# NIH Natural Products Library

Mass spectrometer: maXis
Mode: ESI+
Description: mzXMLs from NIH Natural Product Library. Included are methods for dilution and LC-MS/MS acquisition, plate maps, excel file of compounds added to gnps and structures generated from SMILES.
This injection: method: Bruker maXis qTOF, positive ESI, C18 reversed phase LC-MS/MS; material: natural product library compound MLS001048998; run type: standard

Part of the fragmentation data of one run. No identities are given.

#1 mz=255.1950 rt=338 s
# Peak m/z	Intensity
109.104	30.3
126.983	44.4
129.068	52.5
223.128	100.0

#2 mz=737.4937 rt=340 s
# Peak m/z	Intensity
190.078	70.4
201.032	87.0
303.118	94.4
304.901	83.3
318.943	75.9
423.265	88.9
456.175	87.0
469.849	90.7
537.356	79.6
552.759	88.9
609.137	88.9
678.198	70.4
679.380	66.6
735.494	100.0

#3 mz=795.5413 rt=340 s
# Peak m/z	Intensity
278.201	14.3
292.920	13.9
340.971	14.3
383.270	15.2
437.197	15.2
484.802	14.8
503.874	16.8
537.365	15.6
538.402	18.8
579.407	15.6
684.353	14.8
717.244	16.0
778.473	16.8
795.540	100.0

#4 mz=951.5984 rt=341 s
# Peak m/z	Intensity
321.147	24.8
323.155	38.6
336.919	33.3
394.894	28.1
430.357	30.7
435.177	24.8
437.195	67.3
438.184	29.4
537.397	100.0
538.405	53.6
539.389	26.1
640.360	29.4
806.446	25.5
859.194	27.4

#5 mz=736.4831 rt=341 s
# Peak m/z	Intensity
204.985	72.4
252.119	67.3
286.040	72.4
295.337	69.0
361.953	60.4
365.118	94.9
388.909	58.6
411.889	60.4
435.185	58.6
453.047	65.5
478.796	62.1
580.486	100.0
599.396	86.2
659.876	94.9

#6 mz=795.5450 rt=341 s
# Peak m/z	Intensity
133.987	15.7
151.090	10.6
226.964	11.4
250.183	14.1
272.152	10.9
275.845	12.1
310.859	10.1
373.194	11.1
403.827	11.6
406.102	18.7
501.259	11.1
597.843	10.9
793.538	10.6
795.548	100.0

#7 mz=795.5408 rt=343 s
# Peak m/z	Intensity
190.968	9.2
213.160	9.2
370.849	10.2
403.235	10.2
481.145	9.4
487.470	13.6
493.840	10.9
521.438	9.7
630.696	17.1
645.360	9.7
661.692	9.9
688.049	11.9
726.140	11.2
795.548	100.0

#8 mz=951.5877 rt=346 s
# Peak m/z	Intensity
156.997	27.3
219.003	23.0
311.119	21.1
333.708	22.0
364.936	22.0
418.418	19.1
437.193	100.0
438.190	40.2
438.308	21.5
537.390	76.6
538.392	46.9
539.389	30.6
696.691	24.4
739.015	21.1

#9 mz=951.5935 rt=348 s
# Peak m/z	Intensity
173.069	20.4
268.246	23.6
303.135	19.6
321.158	20.9
437.196	100.0
438.198	38.7
438.320	26.7
439.285	28.4
439.325	23.1
503.495	20.4
537.388	73.3
538.397	58.6
603.854	20.0
733.793	19.6

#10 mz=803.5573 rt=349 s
# Peak m/z	Intensity
135.002	17.4
290.205	14.5
291.203	18.6
331.918	17.4
365.103	15.7
372.172	20.7
393.803	14.5
419.168	15.3
429.066	23.6
495.182	16.5
506.087	18.2
537.387	100.0
538.402	88.0
539.403	18.2

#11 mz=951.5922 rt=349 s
# Peak m/z	Intensity
158.026	45.3
181.935	48.1
217.072	41.5
320.057	47.2
416.934	38.7
437.190	79.2
439.222	38.7
467.828	37.7
537.385	100.0
537.457	53.8
540.400	36.8
552.866	35.8
662.768	46.2
949.579	37.7

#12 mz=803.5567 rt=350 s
# Peak m/z	Intensity
196.997	5.0
289.157	10.4
316.081	4.7
370.216	4.8
397.194	4.7
523.194	4.6
537.311	4.5
537.394	100.0
537.467	10.2
537.757	5.6
538.396	41.9
539.390	14.1
540.392	11.5
541.775	4.6

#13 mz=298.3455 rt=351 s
# Peak m/z	Intensity
158.191	11.2
162.967	9.3
234.985	39.3
285.151	24.3
298.342	100.0

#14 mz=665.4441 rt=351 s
# Peak m/z	Intensity
223.130	29.6
266.898	40.9
322.160	34.8
346.917	33.0
358.188	33.0
380.333	40.9
385.192	33.0
386.001	38.3
391.176	27.8
445.836	41.7
463.267	43.5
560.770	27.8
663.341	31.3
665.443	100.0

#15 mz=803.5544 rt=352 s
# Peak m/z	Intensity
174.825	12.0
181.101	15.9
226.946	12.0
233.104	13.4
289.162	13.4
316.884	14.2
366.843	11.5
371.408	15.9
413.264	11.7
536.162	11.2
536.415	10.9
537.395	100.0
538.392	55.3
539.395	29.1

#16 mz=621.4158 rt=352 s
# Peak m/z	Intensity
106.947	20.2
120.006	24.6
228.944	22.9
242.941	22.9
283.946	21.9
300.272	20.2
359.847	22.4
411.141	22.4
448.020	22.4
489.833	30.6
538.398	24.0
539.105	22.4
548.210	25.7
621.417	100.0

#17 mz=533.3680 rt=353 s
# Peak m/z	Intensity
164.932	23.5
199.027	13.9
208.841	15.2
250.292	16.1
280.105	13.9
293.206	17.0
294.024	20.9
297.200	13.0
306.829	12.6
357.152	16.5
361.756	28.7
397.186	23.5
472.098	13.0
533.368	100.0

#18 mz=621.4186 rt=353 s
# Peak m/z	Intensity
156.954	34.6
177.106	35.5
237.083	51.4
240.965	53.3
257.041	35.5
266.982	46.7
391.196	58.9
489.171	39.3
501.276	36.5
538.436	37.4
539.123	42.1
579.331	34.6
581.343	48.6
621.412	100.0

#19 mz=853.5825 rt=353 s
# Peak m/z	Intensity
128.949	13.3
158.959	15.3
160.177	14.0
170.034	13.0
335.218	15.3
337.095	21.8
360.115	13.3
502.817	15.9
518.320	13.3
537.384	17.5
537.404	17.2
538.401	13.6
601.258	14.6
853.580	100.0

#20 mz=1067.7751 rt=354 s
# Peak m/z	Intensity
145.096	35.4
315.211	48.2
337.013	44.6
452.882	31.8
455.864	53.6
553.370	100.0
555.400	37.3
604.106	33.6
615.834	31.8
725.206	36.4
769.667	42.7
877.826	34.5
882.461	38.2
1006.921	32.7

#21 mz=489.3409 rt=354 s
# Peak m/z	Intensity
134.091	62.5
165.078	55.4
177.005	87.5
187.025	71.4
238.821	82.2
240.923	78.6
256.005	80.4
272.188	69.6
294.817	92.8
305.047	80.4
319.262	100.0
324.917	60.7
402.176	82.2
437.189	67.8

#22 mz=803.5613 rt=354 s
# Peak m/z	Intensity
171.056	20.1
247.172	23.7
285.195	23.3
289.158	18.7
381.148	20.1
424.177	18.7
537.267	20.5
537.399	57.1
538.403	54.3
539.389	26.9
570.035	21.0
623.210	21.9
680.686	20.5
801.500	100.0

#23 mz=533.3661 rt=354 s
# Peak m/z	Intensity
104.996	33.6
107.968	38.5
157.096	36.1
248.899	33.6
250.182	33.6
266.144	38.5
290.907	29.5
349.148	28.7
365.144	38.5
387.281	36.1
448.782	36.1
463.708	31.2
489.880	37.7
533.370	100.0

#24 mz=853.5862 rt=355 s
# Peak m/z	Intensity
204.964	17.6
240.907	21.9
305.885	20.0
337.119	21.9
338.063	20.0
371.155	22.4
412.903	17.6
425.798	18.1
479.082	24.3
525.746	25.2
537.398	18.6
538.375	17.6
851.422	18.6
853.589	100.0

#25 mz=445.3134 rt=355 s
# Peak m/z	Intensity
165.928	12.9
170.107	11.2
216.980	13.6
243.103	11.5
259.940	13.6
272.066	8.8
320.124	13.2
320.248	18.0
328.889	13.9
363.139	11.5
375.118	10.2
381.148	16.6
401.166	10.5
445.315	100.0

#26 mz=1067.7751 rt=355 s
# Peak m/z	Intensity
380.880	26.8
435.188	25.6
444.668	37.8
503.154	23.8
537.387	25.6
539.646	25.6
553.370	100.0
555.414	31.1
586.918	25.6
710.860	21.3
860.569	23.8
871.211	23.2
899.254	24.4
996.144	25.6

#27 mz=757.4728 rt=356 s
# Peak m/z	Intensity
112.051	13.6
128.910	10.9
128.955	11.1
155.030	10.2
171.061	9.3
187.066	10.7
261.135	9.3
271.168	11.3
315.179	9.3
358.813	9.5
359.918	10.0
380.170	9.5
575.169	10.7
757.469	100.0

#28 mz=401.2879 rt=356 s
# Peak m/z	Intensity
121.103	38.9
130.083	36.3
203.029	32.7
206.990	44.2
239.122	27.4
252.897	30.1
255.159	34.5
264.937	31.0
283.268	100.0
284.268	30.1
285.847	27.4
362.172	55.8
399.351	38.9
401.286	74.3

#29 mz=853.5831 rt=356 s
# Peak m/z	Intensity
274.913	19.7
319.917	19.7
343.135	22.9
371.120	18.8
425.835	27.3
426.892	23.3
439.847	18.8
451.916	22.0
513.028	19.3
537.398	76.2
538.395	37.2
593.189	24.7
762.797	22.0
853.589	100.0

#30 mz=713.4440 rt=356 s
# Peak m/z	Intensity
111.048	6.9
161.062	6.9
172.054	7.9
183.102	7.7
214.126	8.5
243.124	7.6
281.179	6.9
302.913	7.4
370.844	7.9
416.267	8.3
435.205	9.5
601.326	9.2
602.092	7.4
713.445	100.0

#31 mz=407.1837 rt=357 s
# Peak m/z	Intensity
144.957	48.8
160.916	34.9
169.983	40.7
247.057	41.9
292.855	46.5
323.183	46.5
347.210	37.2
361.995	50.0
369.137	33.7
404.278	27.9
407.189	100.0

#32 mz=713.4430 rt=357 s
# Peak m/z	Intensity
117.987	11.3
131.919	9.3
142.065	10.7
183.099	8.5
199.097	8.5
208.098	9.5
228.135	8.9
234.909	9.9
347.158	8.5
371.159	10.3
499.082	8.5
507.288	10.1
639.071	9.1
713.443	100.0

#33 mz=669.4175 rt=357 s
# Peak m/z	Intensity
156.077	5.1
184.054	4.7
188.061	5.8
244.125	4.8
276.109	4.5
307.094	4.5
331.204	6.3
332.168	4.6
350.899	4.8
419.241	4.5
435.204	4.6
472.384	5.3
537.386	6.2
669.420	100.0

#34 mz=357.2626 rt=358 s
# Peak m/z	Intensity
99.060	100.0
122.857	43.9
151.110	82.9
154.127	92.7
170.006	85.3
203.100	75.6
244.853	92.7
297.296	56.1
355.286	68.3

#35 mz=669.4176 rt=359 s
# Peak m/z	Intensity
140.039	12.9
192.998	13.4
209.097	10.8
232.072	11.6
245.093	12.6
310.848	14.6
342.200	12.1
375.203	11.3
403.223	11.6
448.206	10.8
492.912	10.8
537.407	12.3
591.295	11.3
669.416	100.0

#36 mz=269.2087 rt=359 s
# Peak m/z	Intensity
98.984	100.0
105.072	46.3
128.057	47.4
174.993	55.8
179.000	27.4
197.100	36.8
203.035	34.7
207.176	36.8
212.835	37.9
221.131	52.6
224.136	46.3
249.830	35.8
267.171	37.9

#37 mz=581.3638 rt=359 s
# Peak m/z	Intensity
96.057	7.6
127.037	5.9
142.060	6.0
155.070	10.0
156.070	6.0
171.061	10.3
240.926	7.5
315.181	7.2
321.682	8.3
417.844	6.0
449.306	7.6
461.902	6.0
578.822	6.0
581.368	100.0

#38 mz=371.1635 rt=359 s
# Peak m/z	Intensity
121.031	10.8
143.986	8.2
159.010	9.7
212.089	7.3
217.044	20.8
218.048	17.7
232.038	10.9
232.071	100.0
233.074	24.6
243.010	8.6
250.082	10.4
275.171	8.6
283.259	7.3
283.280	8.6

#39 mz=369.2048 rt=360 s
# Peak m/z	Intensity
153.885	3.9
155.087	7.1
172.985	4.5
184.048	3.7
193.194	4.4
202.071	3.8
215.030	3.8
215.070	6.7
217.047	34.8
218.054	7.4
232.072	100.0
233.072	24.3
250.077	4.2
283.263	5.9

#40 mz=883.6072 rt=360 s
# Peak m/z	Intensity
205.090	1.4
221.010	1.3
232.071	14.0
233.071	2.7
369.201	5.9
371.182	1.3
490.948	1.4
504.217	1.4
521.093	1.3
537.265	1.7
537.395	100.0
538.398	41.7
539.397	11.2
540.399	5.0

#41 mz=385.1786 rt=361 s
# Peak m/z	Intensity
102.052	44.4
105.071	40.4
133.067	100.0
151.120	57.6
159.118	39.4
161.060	49.5
193.986	51.5
231.969	45.5
250.063	41.4
251.027	51.5
253.033	52.5
254.025	49.5
282.058	45.5
341.063	62.6

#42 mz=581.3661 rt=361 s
# Peak m/z	Intensity
105.076	11.9
155.065	12.2
188.080	11.4
200.103	11.4
219.064	11.6
232.071	23.8
236.119	11.6
244.131	15.1
262.104	12.4
488.587	12.2
543.249	12.7
559.390	11.6
562.256	14.9
581.366	100.0

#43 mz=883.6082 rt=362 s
# Peak m/z	Intensity
161.060	1.4
232.071	13.7
233.076	5.2
305.339	1.3
369.203	4.5
371.176	1.4
425.076	1.3
537.115	1.6
537.314	2.2
537.397	100.0
538.136	1.3
538.398	36.5
539.401	11.2
540.389	2.9

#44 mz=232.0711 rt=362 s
# Peak m/z	Intensity
114.888	58.0
135.043	78.0
144.053	49.0
156.999	49.0
172.049	49.0
173.059	100.0
184.003	54.0
186.058	51.0
191.023	52.0
203.004	48.0
205.026	54.0
206.020	50.0
222.018	72.0
223.024	50.0

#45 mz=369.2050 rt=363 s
# Peak m/z	Intensity
119.085	7.0
129.105	7.0
135.079	7.2
161.060	7.7
169.032	7.6
190.998	6.4
201.170	6.5
217.045	19.5
219.044	7.6
227.961	8.6
232.072	100.0
233.075	12.2
237.016	9.4
295.193	6.4

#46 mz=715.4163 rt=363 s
# Peak m/z	Intensity
122.910	4.9
152.066	5.0
213.102	3.9
217.049	6.7
226.943	4.8
232.071	100.0
233.075	14.5
250.078	4.2
270.284	3.9
369.197	12.6
371.164	9.3
372.158	4.1
495.173	3.9
713.406	4.4

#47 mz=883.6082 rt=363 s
# Peak m/z	Intensity
232.070	11.8
233.065	2.1
299.838	2.6
300.220	2.2
369.207	2.7
371.165	3.1
382.712	2.2
400.896	2.2
526.536	2.2
534.194	2.2
537.397	100.0
538.399	33.6
539.399	13.1
540.386	3.6

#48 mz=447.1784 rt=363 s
# Peak m/z	Intensity
105.066	62.3
133.065	63.8
159.103	73.9
162.122	63.8
177.066	76.8
179.082	71.0
232.075	63.8
276.997	65.2
369.137	63.8
377.725	81.2
378.093	100.0
391.199	68.1
405.175	73.9
419.181	69.6

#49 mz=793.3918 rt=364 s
# Peak m/z	Intensity
224.849	5.9
226.943	5.0
229.828	5.4
231.081	5.7
232.071	100.0
233.076	14.4
234.076	6.4
304.185	6.0
366.141	5.0
371.167	10.9
394.316	5.5
537.425	7.1
758.489	5.0
773.294	5.3

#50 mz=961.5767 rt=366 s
# Peak m/z	Intensity
201.899	13.5
224.960	13.5
285.975	12.5
289.161	12.5
387.136	14.5
417.047	14.5
433.119	21.6
537.032	12.8
537.397	100.0
538.404	67.6
539.401	31.4
540.390	22.6
555.072	16.2
756.998	13.9

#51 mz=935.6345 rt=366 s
# Peak m/z	Intensity
146.982	8.7
220.977	8.4
230.244	7.7
318.740	8.5
321.144	21.5
377.033	8.5
388.944	9.2
419.183	47.3
420.187	11.2
421.232	100.0
422.234	49.8
423.243	15.4
538.410	9.2
640.057	7.9

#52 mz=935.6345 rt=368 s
# Peak m/z	Intensity
193.034	24.4
203.046	20.4
285.108	21.4
337.324	20.4
419.185	53.2
420.191	45.3
421.235	100.0
422.234	33.8
445.131	20.4
464.768	27.9
536.682	24.9
537.401	32.8
600.215	21.4
659.008	22.4

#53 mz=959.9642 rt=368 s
# Peak m/z	Intensity
185.906	33.3
231.061	25.3
387.231	32.7
388.140	24.0
445.186	28.0
498.429	26.7
537.396	100.0
537.827	27.3
538.392	37.3
539.391	26.0
600.951	26.7
654.677	26.7
789.987	28.0
841.637	25.3

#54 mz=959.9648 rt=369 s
# Peak m/z	Intensity
158.912	38.1
303.121	38.9
371.162	33.6
385.177	43.4
413.171	45.1
451.215	42.5
526.710	41.6
534.292	38.9
535.475	33.6
537.391	100.0
538.411	37.2
558.101	32.7
733.296	34.5
800.978	38.9

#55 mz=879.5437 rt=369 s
# Peak m/z	Intensity
125.978	18.2
129.993	16.2
175.041	15.8
364.259	18.2
365.144	71.9
366.144	39.5
367.141	26.1
368.109	17.8
369.153	16.2
419.200	15.8
537.390	100.0
538.400	51.0
539.411	22.5
815.496	22.9

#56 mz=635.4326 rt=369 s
# Peak m/z	Intensity
170.947	24.1
193.089	22.9
233.067	26.5
242.959	28.2
245.024	24.1
256.888	24.7
283.078	25.3
366.146	19.4
414.892	28.8
467.307	20.6
537.401	23.5
544.052	19.4
577.559	24.1
635.439	100.0

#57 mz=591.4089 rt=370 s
# Peak m/z	Intensity
128.958	16.9
147.924	17.3
156.040	15.4
234.986	16.5
264.977	17.7
312.081	16.9
371.163	15.0
402.663	16.1
419.176	14.6
470.453	21.2
505.237	16.1
550.305	16.5
589.392	15.0
591.409	100.0

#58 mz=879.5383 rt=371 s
# Peak m/z	Intensity
154.961	10.9
251.191	13.6
364.962	14.4
365.080	23.9
365.138	100.0
366.146	19.2
366.174	12.0
367.140	12.2
375.975	11.2
385.290	12.0
397.826	11.2
537.319	10.6
537.391	62.5
666.776	12.0

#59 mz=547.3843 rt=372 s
# Peak m/z	Intensity
193.189	35.4
254.918	29.9
357.247	20.4
371.158	23.8
392.288	15.0
432.909	10.2
473.030	18.4
547.385	100.0

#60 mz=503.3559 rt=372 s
# Peak m/z	Intensity
205.022	25.0
219.015	26.3
264.171	30.4
284.977	30.4
293.077	31.1
307.015	29.1
312.782	29.1
371.141	27.0
401.176	25.7
440.190	33.1
442.143	29.7
444.137	25.7
495.324	26.3
503.349	100.0
